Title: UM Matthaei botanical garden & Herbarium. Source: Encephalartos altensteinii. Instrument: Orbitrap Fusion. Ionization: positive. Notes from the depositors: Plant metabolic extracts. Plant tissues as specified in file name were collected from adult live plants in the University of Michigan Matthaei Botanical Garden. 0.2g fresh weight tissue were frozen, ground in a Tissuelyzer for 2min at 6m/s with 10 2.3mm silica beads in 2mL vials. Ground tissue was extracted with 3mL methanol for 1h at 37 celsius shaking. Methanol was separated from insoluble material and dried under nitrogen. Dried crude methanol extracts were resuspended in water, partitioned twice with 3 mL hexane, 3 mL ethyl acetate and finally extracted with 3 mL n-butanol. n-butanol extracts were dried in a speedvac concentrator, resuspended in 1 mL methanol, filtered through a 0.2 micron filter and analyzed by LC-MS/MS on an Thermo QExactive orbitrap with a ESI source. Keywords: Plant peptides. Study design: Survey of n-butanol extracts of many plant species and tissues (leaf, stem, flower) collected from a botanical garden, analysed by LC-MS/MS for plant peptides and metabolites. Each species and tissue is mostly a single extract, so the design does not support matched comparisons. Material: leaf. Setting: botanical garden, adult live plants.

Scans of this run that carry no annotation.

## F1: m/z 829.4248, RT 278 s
m/z 148.1120:100, 214.9119:5, 287.1769:5, 337.0376:6, 337.0731:11, 460.1260:5, 551.3204:29, 780.0488:5

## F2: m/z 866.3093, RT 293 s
m/z 100.1125:100, 127.9290:6, 174.8526:5, 337.0563:8, 337.0920:12, 666.2778:9, 668.2794:17, 704.2612:6, 706.5066:6, 745.8160:8

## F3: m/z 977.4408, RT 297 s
m/z 148.1121:37, 158.1774:5, 219.0648:27, 265.0703:100, 337.0985:6, 409.1112:7, 427.1247:18, 551.3180:7, 562.1220:5, 713.9023:5

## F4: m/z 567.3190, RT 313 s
m/z 53.0228:6, 86.0970:14, 148.1120:100, 192.1019:22, 567.3266:22

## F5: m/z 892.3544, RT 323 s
m/z 131.0487:5, 148.1120:100, 192.1015:31, 226.0860:9, 337.1132:6, 345.1598:11, 371.1379:8, 669.2411:6

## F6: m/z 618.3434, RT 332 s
m/z 100.1124:100, 263.8449:6, 337.1208:11, 427.2649:5, 455.2656:29, 491.2398:11, 570.8817:5, 582.3612:11, 594.8153:5, 618.3425:15

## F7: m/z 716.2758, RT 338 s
m/z 114.1279:100, 680.2969:14, 716.2727:14

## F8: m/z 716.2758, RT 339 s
m/z 114.1279:100, 680.2962:15, 716.2725:14

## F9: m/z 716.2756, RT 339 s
m/z 114.1279:100, 680.2972:14, 716.2727:15

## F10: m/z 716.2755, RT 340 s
m/z 114.1279:100, 680.2970:13, 716.2731:15

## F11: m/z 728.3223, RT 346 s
m/z 131.0492:31, 197.0965:13, 226.0860:49, 240.1017:23, 343.1422:9, 345.1595:100, 371.1390:68, 633.2599:8, 669.2458:36, 728.3225:34

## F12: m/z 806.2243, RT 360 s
m/z 643.2155:4, 698.2968:6, 734.2701:36, 770.2471:100, 806.2239:13

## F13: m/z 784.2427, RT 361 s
m/z 148.1119:100, 748.2656:22, 784.2411:10
